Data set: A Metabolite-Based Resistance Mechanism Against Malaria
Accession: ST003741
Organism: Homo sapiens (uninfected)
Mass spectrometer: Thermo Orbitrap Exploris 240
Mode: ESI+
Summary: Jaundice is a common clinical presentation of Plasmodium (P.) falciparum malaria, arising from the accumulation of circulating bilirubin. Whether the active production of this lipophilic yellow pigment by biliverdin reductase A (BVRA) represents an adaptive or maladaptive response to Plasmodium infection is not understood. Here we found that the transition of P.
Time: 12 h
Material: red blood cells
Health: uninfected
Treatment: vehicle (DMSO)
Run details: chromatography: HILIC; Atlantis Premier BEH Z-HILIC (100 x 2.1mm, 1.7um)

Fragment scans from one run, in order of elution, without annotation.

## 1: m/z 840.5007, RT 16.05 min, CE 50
> pico 553.3123 intens. 31
> pico 573.2985 intens. 25
> pico 612.3793 intens. 27
> pico 654.3689 intens. 78
> pico 693.3905 intens. 41
> pico 767.4481 intens. 100
> pico 772.4232 intens. 39
> pico 795.4012 intens. 34
> pico 820.4787 intens. 45
> pico 833.4587 intens. 26

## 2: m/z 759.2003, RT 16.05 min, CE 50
> pico 553.2978 intens. 100
> pico 620.8502 intens. 83
> pico 654.3716 intens. 95

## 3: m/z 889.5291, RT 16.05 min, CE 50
> pico 602.4782 intens. 100

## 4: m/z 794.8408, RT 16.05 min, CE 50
> pico 84.0802 intens. 55
> pico 86.0970 intens. 52
> pico 110.0706 intens. 100
> pico 120.0810 intens. 48

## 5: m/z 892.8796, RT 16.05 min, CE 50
> pico 436.9792 intens. 31
> pico 441.1893 intens. 30
> pico 446.2108 intens. 32
> pico 523.0240 intens. 33
> pico 553.3099 intens. 46
> pico 654.3585 intens. 100
> pico 726.3986 intens. 33
> pico 767.4484 intens. 54
> pico 866.5015 intens. 42

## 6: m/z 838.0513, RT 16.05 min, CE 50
> pico 89.6867 intens. 29
> pico 110.0715 intens. 100
> pico 129.1026 intens. 56
> pico 228.4292 intens. 35
> pico 274.4692 intens. 28
> pico 495.4263 intens. 36

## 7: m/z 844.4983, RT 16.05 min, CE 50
> pico 548.1104 intens. 53
> pico 654.3612 intens. 100
> pico 767.4495 intens. 74
> pico 820.4786 intens. 79

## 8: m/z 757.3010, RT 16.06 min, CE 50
> pico 467.1987 intens. 44
> pico 538.2275 intens. 49
> pico 553.3179 intens. 49
> pico 654.3624 intens. 100

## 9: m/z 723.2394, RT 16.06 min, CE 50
> pico 456.7149 intens. 100

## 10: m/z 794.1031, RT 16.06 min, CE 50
> pico 84.0808 intens. 46
> pico 110.0715 intens. 100
> pico 409.7554 intens. 32
> pico 411.0907 intens. 36
> pico 690.9932 intens. 34

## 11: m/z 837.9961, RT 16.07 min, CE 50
> pico 92.7422 intens. 41
> pico 110.0714 intens. 100
> pico 151.2313 intens. 35
> pico 228.4385 intens. 47
> pico 741.0261 intens. 50
> pico 800.4948 intens. 42

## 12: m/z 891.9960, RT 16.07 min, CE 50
> pico 467.1877 intens. 42
> pico 563.3049 intens. 46
> pico 664.3621 intens. 43
> pico 767.4493 intens. 100
> pico 820.4717 intens. 43
> pico 831.1407 intens. 50

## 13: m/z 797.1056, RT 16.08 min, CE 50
> pico 467.1881 intens. 49
> pico 538.2206 intens. 27
> pico 553.3124 intens. 50
> pico 554.3047 intens. 26
> pico 636.8513 intens. 23
> pico 637.3271 intens. 28
> pico 654.3560 intens. 77
> pico 655.3577 intens. 32
> pico 708.3588 intens. 23
> pico 749.4429 intens. 26
> pico 767.4413 intens. 100
> pico 768.4427 intens. 31
> pico 772.4241 intens. 23
> pico 795.4184 intens. 24

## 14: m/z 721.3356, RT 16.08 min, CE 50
> pico 472.3633 intens. 100

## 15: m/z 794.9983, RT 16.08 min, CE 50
> pico 1472.8452 intens. 72
> pico 3634.6404 intens. 100

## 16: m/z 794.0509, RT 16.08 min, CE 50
> pico 84.0806 intens. 70
> pico 110.0713 intens. 100
> pico 128.9781 intens. 47
> pico 636.1836 intens. 57

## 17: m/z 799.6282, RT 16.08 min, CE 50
> pico 400.1643 intens. 40
> pico 524.2513 intens. 49
> pico 538.2257 intens. 40
> pico 608.3741 intens. 36
> pico 654.3586 intens. 100
> pico 696.0677 intens. 39
> pico 767.4479 intens. 86
> pico 772.4272 intens. 44

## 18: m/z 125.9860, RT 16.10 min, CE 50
> pico 46.6769 intens. 33
> pico 59.3357 intens. 32
> pico 108.0445 intens. 100
> pico 109.0736 intens. 31

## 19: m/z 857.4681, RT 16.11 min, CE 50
> pico 933.5569 intens. 87
> pico 1155.1499 intens. 100
> pico 1706.1898 intens. 91
> pico 2734.7036 intens. 100

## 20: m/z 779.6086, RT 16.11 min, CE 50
> pico 411.9182 intens. 100

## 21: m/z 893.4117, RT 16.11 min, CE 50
> pico 538.2289 intens. 34
> pico 654.3630 intens. 100
> pico 767.4438 intens. 74
> pico 772.4275 intens. 38
> pico 853.6441 intens. 39
> pico 866.5189 intens. 46
> pico 891.4749 intens. 42

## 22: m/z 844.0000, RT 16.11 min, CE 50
> pico 412.2120 intens. 51
> pico 433.7616 intens. 36
> pico 553.3087 intens. 49
> pico 654.3585 intens. 97
> pico 655.3571 intens. 49
> pico 720.3736 intens. 43
> pico 766.4285 intens. 54
> pico 767.4415 intens. 100
> pico 768.4500 intens. 68

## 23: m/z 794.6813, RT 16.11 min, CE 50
> pico 84.0807 intens. 96
> pico 97.9848 intens. 41
> pico 110.0712 intens. 100
> pico 157.8762 intens. 46
> pico 207.9531 intens. 43
> pico 379.9121 intens. 44
> pico 748.0272 intens. 51
> pico 749.3559 intens. 52

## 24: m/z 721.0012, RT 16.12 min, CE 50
> pico 566.2899 intens. 100
> pico 624.0525 intens. 87

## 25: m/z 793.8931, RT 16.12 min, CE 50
> pico 83.5161 intens. 37
> pico 86.0964 intens. 40
> pico 97.8197 intens. 42
> pico 99.6246 intens. 48
> pico 110.0711 intens. 100
> pico 120.0805 intens. 51
> pico 350.6095 intens. 42

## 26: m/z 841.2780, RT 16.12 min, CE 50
> pico 467.1884 intens. 31
> pico 524.2490 intens. 30
> pico 538.2292 intens. 32
> pico 553.3099 intens. 45
> pico 637.3278 intens. 31
> pico 654.3563 intens. 100
> pico 655.3578 intens. 38
> pico 656.3713 intens. 28
> pico 749.4441 intens. 34
> pico 767.4395 intens. 94
> pico 768.4429 intens. 33
> pico 772.4201 intens. 38
> pico 813.4246 intens. 26
> pico 820.4807 intens. 31

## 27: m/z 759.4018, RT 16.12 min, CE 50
> pico 449.9344 intens. 40
> pico 693.3821 intens. 52
> pico 734.0927 intens. 40
> pico 759.4118 intens. 100

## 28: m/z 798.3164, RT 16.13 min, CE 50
> pico 405.3108 intens. 65
> pico 431.5283 intens. 54
> pico 544.5179 intens. 55
> pico 556.3591 intens. 71
> pico 631.2608 intens. 59
> pico 676.6411 intens. 71
> pico 767.4587 intens. 100
> pico 768.0394 intens. 67
> pico 769.4484 intens. 68
> pico 770.7806 intens. 63

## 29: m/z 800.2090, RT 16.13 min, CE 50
> pico 767.4521 intens. 98
> pico 769.0959 intens. 91
> pico 800.2097 intens. 100

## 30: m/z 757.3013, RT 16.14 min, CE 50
> pico 467.1888 intens. 59
> pico 538.2249 intens. 37
> pico 546.2674 intens. 30
> pico 553.3086 intens. 59
> pico 566.3080 intens. 31
> pico 593.3274 intens. 36
> pico 636.8391 intens. 31
> pico 637.3334 intens. 49
> pico 654.3602 intens. 100
> pico 656.3640 intens. 44
> pico 672.3536 intens. 34
> pico 708.3669 intens. 29
> pico 749.4421 intens. 61
> pico 750.4216 intens. 36
